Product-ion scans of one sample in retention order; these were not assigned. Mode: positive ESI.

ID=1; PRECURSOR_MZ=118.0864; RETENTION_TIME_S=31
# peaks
#1 94.0382:8
#2 118.0860:100

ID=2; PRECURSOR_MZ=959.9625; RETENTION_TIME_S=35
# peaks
#1 227.9369:18
#2 285.1344:15
#3 289.0942:41
#4 360.9975:12
#5 453.9585:13
#6 515.9750:11
#7 518.0358:14
#8 527.9742:11
#9 555.1972:12
#10 728.4256:13
#11 730.9695:12
#12 748.0202:11
#13 767.1026:11
#14 896.9697:11
#15 921.9989:100
#16 923.0003:14
#17 957.9918:21
#18 959.9615:82

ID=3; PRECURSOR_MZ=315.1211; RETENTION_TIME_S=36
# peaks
#1 105.0321:9
#2 121.0253:8
#3 139.1134:4
#4 149.0595:100
#5 150.0625:7
#6 180.0544:12
#7 192.9840:8
#8 231.0784:4
#9 237.0556:9
#10 239.0017:6
#11 299.2356:4
#12 313.1751:5
#13 313.2431:6

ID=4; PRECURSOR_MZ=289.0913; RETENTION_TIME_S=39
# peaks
#1 111.9704:9
#2 140.0689:7
#3 161.0618:7
#4 173.0434:9
#5 183.9732:9
#6 202.1138:7
#7 203.0482:8
#8 204.1811:7
#9 220.9642:11
#10 229.0868:31
#11 230.0901:9
#12 236.0154:13
#13 239.9088:7
#14 243.1039:12
#15 243.8881:7
#16 250.9826:8
#17 251.0604:7
#18 289.0899:100

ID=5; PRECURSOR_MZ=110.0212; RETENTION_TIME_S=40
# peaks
#1 87.0046:100
#2 87.0515:13
#3 96.0115:30
#4 98.9959:15
#5 99.0156:14
#6 110.0222:23

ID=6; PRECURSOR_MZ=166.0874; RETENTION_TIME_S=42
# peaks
#1 87.0437:4
#2 118.9429:8
#3 120.0816:100
#4 121.0837:14
#5 125.9870:8
#6 126.0510:5
#7 131.0562:4
#8 133.0625:3
#9 143.9949:11
#10 148.9399:4
#11 150.9592:5
#12 162.0078:4
#13 166.0869:61

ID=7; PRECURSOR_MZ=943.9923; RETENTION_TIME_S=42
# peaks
#1 164.9256:6
#2 189.0199:8
#3 366.3908:11
#4 452.0085:6
#5 514.9797:5
#6 554.9150:5
#7 557.1571:7
#8 631.6770:6
#9 683.3163:7
#10 716.3525:6
#11 717.9039:5
#12 755.7980:7
#13 757.3041:8
#14 759.6090:11
#15 802.7608:6
#16 874.6243:5
#17 907.7394:6
#18 943.9910:100

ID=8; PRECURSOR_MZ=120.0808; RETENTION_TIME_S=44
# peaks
#1 105.0460:7
#2 110.1132:9
#3 120.0792:100

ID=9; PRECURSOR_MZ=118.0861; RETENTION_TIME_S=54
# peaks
#1 78.9804:13
#2 118.0855:100

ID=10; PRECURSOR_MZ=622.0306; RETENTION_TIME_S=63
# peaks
#1 244.9260:3
#2 270.0069:2
#3 274.9354:2
#4 287.9494:2
#5 309.9501:2
#6 352.0205:4
#7 391.9859:5
#8 393.9791:2
#9 395.0157:3
#10 413.9926:3
#11 456.0681:2
#12 463.2159:3
#13 476.9990:2
#14 477.9856:3
#15 479.9556:2
#16 540.0096:10
#17 542.0159:2
#18 622.0296:100

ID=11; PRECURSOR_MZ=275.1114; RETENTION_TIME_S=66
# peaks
#1 131.0851:19
#2 135.1146:10
#3 154.0401:14
#4 213.2137:14
#5 248.8942:7
#6 257.2557:5
#7 275.1099:100

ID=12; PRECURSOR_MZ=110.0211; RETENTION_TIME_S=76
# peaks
#1 77.9986:38
#2 87.0042:76
#3 93.0005:5
#4 96.0089:100
#5 99.0157:23
#6 105.0140:11

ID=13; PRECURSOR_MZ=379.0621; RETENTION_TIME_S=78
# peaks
#1 117.0542:5
#2 117.0742:6
#3 135.0196:6
#4 147.0419:6
#5 148.0495:6
#6 149.0613:5
#7 170.0335:6
#8 184.1054:7
#9 202.1096:16
#10 215.0118:7
#11 220.1179:71
#12 233.0231:16
#13 246.9154:6
#14 333.6587:5
#15 355.3585:7
#16 362.0812:7
#17 377.1282:8
#18 379.0663:100

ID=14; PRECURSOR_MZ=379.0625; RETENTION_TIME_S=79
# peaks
#1 136.0396:7
#2 147.0446:7
#3 151.0366:12
#4 152.0402:8
#5 169.0303:26
#6 187.0406:7
#7 201.1090:7
#8 202.1089:10
#9 217.1638:7
#10 220.1197:34
#11 232.0767:7
#12 233.0274:41
#13 254.9352:8
#14 257.0807:10
#15 307.0371:14
#16 313.1330:9
#17 362.2484:8
#18 379.0675:100

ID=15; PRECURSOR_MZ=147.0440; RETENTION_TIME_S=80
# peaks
#1 97.0124:7
#2 118.0580:8
#3 119.0491:20
#4 119.0693:9
#5 133.9819:8
#6 147.0420:100

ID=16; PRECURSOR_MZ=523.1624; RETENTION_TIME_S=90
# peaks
#1 133.0619:3
#2 177.0525:5
#3 180.1026:11
#4 187.9791:3
#5 211.0742:4
#6 215.9752:3
#7 239.1060:3
#8 277.0903:3
#9 419.1497:10
#10 437.1637:9
#11 438.1919:4
#12 479.1743:63
#13 480.1792:11
#14 488.1640:3
#15 502.5872:3
#16 507.4995:6
#17 519.5085:4
#18 523.1610:100

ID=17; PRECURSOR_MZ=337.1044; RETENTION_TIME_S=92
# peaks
#1 85.0245:6
#2 109.1028:5
#3 147.0418:52
#4 152.0644:5
#5 161.0435:5
#6 169.0614:6
#7 171.1047:5
#8 175.0640:7
#9 188.0430:5
#10 219.0198:6
#11 245.0923:6
#12 249.0594:5
#13 273.0010:7
#14 288.8012:5
#15 294.1210:6
#16 320.0623:8
#17 335.1606:18
#18 337.1037:100

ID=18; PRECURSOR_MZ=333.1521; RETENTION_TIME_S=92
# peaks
#1 105.0338:2
#2 117.0364:1
#3 121.0301:1
#4 149.0602:15
#5 150.0351:1
#6 163.0339:1
#7 168.9267:1
#8 171.0992:2
#9 175.0295:1
#10 177.0544:1
#11 234.0981:1
#12 241.0019:1
#13 252.1131:1
#14 263.9852:1
#15 297.0552:1
#16 303.0413:1
#17 331.2253:1
#18 333.1519:100

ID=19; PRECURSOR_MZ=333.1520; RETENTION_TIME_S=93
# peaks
#1 149.0609:11
#2 150.0669:1
#3 151.0650:1
#4 163.1375:1
#5 171.1011:1
#6 184.0694:1
#7 333.1517:100

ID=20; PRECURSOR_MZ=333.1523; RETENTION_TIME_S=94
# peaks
#1 105.0339:2
#2 106.0466:1
#3 149.0357:1
#4 149.0608:14
#5 150.0598:1
#6 151.0571:1
#7 161.0631:1
#8 171.0990:1
#9 192.0975:1
#10 193.0618:1
#11 279.0819:1
#12 301.1650:1
#13 315.1978:1
#14 317.1162:1
#15 325.9729:1
#16 326.6706:1
#17 331.1277:1
#18 333.1516:100

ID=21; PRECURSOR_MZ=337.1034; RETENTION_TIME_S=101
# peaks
#1 97.0654:5
#2 98.9762:3
#3 133.0649:4
#4 173.0945:8
#5 174.1474:5
#6 185.0831:5
#7 195.0428:4
#8 203.0608:3
#9 218.0946:4
#10 248.9666:4
#11 272.0451:4
#12 279.0574:6
#13 281.0718:3
#14 291.0576:6
#15 301.0464:3
#16 337.1049:100

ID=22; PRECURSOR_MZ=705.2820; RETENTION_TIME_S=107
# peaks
#1 159.1159:6
#2 177.0487:7
#3 212.0933:6
#4 232.1101:7
#5 364.1387:100
#6 365.1418:12
#7 377.0867:7
#8 388.0522:7
#9 408.1148:7
#10 409.2092:6
#11 420.6708:10
#12 432.9867:6
#13 457.1047:6
#14 505.1602:6
#15 525.1388:6
#16 546.1918:6
#17 612.4053:6
#18 659.2108:6

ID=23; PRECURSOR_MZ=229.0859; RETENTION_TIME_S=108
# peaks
#1 101.0574:7
#2 110.0690:6
#3 128.9499:6
#4 140.9854:7
#5 141.0711:6
#6 146.9613:10
#7 153.0825:14
#8 159.0426:5
#9 175.0422:8
#10 176.0392:6
#11 181.9512:7
#12 187.0381:13
#13 189.9006:7
#14 198.0496:6
#15 204.9663:7
#16 208.0391:10
#17 223.9101:7
#18 229.0840:100

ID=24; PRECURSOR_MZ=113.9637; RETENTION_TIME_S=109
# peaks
#1 90.9487:88
#2 113.9649:100

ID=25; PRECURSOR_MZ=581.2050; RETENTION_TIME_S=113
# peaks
#1 149.1153:7
#2 150.1232:4
#3 177.0319:2
#4 177.9986:2
#5 321.0626:3
#6 349.1237:4
#7 375.1619:3
#8 434.7652:3
#9 477.1992:2
#10 495.2074:13
#11 527.6445:2
#12 537.1049:3
#13 537.1565:5
#14 537.2151:61
#15 538.2217:12
#16 545.2309:3
#17 578.2114:2
#18 581.2070:100

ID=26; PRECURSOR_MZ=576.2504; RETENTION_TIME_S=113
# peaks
#1 85.0320:5
#2 97.0318:10
#3 105.0173:8
#4 127.0376:22
#5 145.0491:10
#6 149.1167:100
#7 159.0274:9
#8 231.0479:10
#9 249.0609:12
#10 361.1499:8
#11 393.1035:7
#12 397.1725:16
#13 411.1076:14
#14 433.0975:6
#15 537.2156:19
#16 573.2100:8
#17 574.2245:7
#18 576.2531:30

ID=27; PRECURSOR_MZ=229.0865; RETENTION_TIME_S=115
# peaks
#1 91.0522:6
#2 129.0683:6
#3 147.0466:6
#4 149.0602:6
#5 159.9659:7
#6 162.0116:6
#7 175.0440:9
#8 186.9982:9
#9 187.0398:14
#10 188.0365:5
#11 195.0217:9
#12 197.0167:9
#13 198.0740:5
#14 201.0534:7
#15 203.0064:7
#16 204.0131:9
#17 205.0135:16
#18 229.0827:100

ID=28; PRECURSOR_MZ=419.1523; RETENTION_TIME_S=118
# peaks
#1 121.0294:2
#2 145.0532:2
#3 171.0999:3
#4 199.0976:2
#5 256.0955:2
#6 269.0324:2
#7 315.1412:2
#8 333.1538:11
#9 334.1492:2
#10 341.1775:3
#11 375.0804:3
#12 375.1604:53
#13 376.1663:4
#14 391.0204:2
#15 405.0844:2
#16 413.4009:2
#17 417.2404:2
#18 419.1531:100

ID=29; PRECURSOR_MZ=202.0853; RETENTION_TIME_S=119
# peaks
#1 115.0521:10
#2 115.9674:4
#3 127.0697:10
#4 135.9686:13
#5 143.0626:7
#6 144.0802:7
#7 145.0848:7
#8 154.9793:6
#9 172.0245:10
#10 172.0796:11
#11 173.0763:14
#12 175.0279:4
#13 177.9759:7
#14 197.0112:6
#15 202.0876:100

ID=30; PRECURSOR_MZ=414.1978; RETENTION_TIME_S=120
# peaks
#1 85.0289:18
#2 103.0742:12
#3 105.0176:14
#4 119.0493:12
#5 119.1103:15
#6 127.0346:13
#7 131.1051:17
#8 145.9838:11
#9 149.1183:100
#10 150.1229:12
#11 213.0403:16
#12 213.0638:14
#13 219.0726:14
#14 219.1706:11
#15 257.0311:15
#16 306.1089:12
#17 352.9717:13
#18 414.1934:77

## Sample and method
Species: Citrus sinensis
MS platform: maXis 4G
Study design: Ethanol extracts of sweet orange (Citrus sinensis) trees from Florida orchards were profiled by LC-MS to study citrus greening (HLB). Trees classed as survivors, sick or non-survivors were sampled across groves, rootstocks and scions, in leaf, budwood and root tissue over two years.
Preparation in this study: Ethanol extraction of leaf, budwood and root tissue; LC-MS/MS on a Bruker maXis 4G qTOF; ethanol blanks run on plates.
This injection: setting: orchard grove; strain: Ruby Red scion; health: Sick; disease rating: 4; genotype: rootstock 897 (Cleo x Flying Dragon Trifoliate); material: Roots; extract: ethanol
Title: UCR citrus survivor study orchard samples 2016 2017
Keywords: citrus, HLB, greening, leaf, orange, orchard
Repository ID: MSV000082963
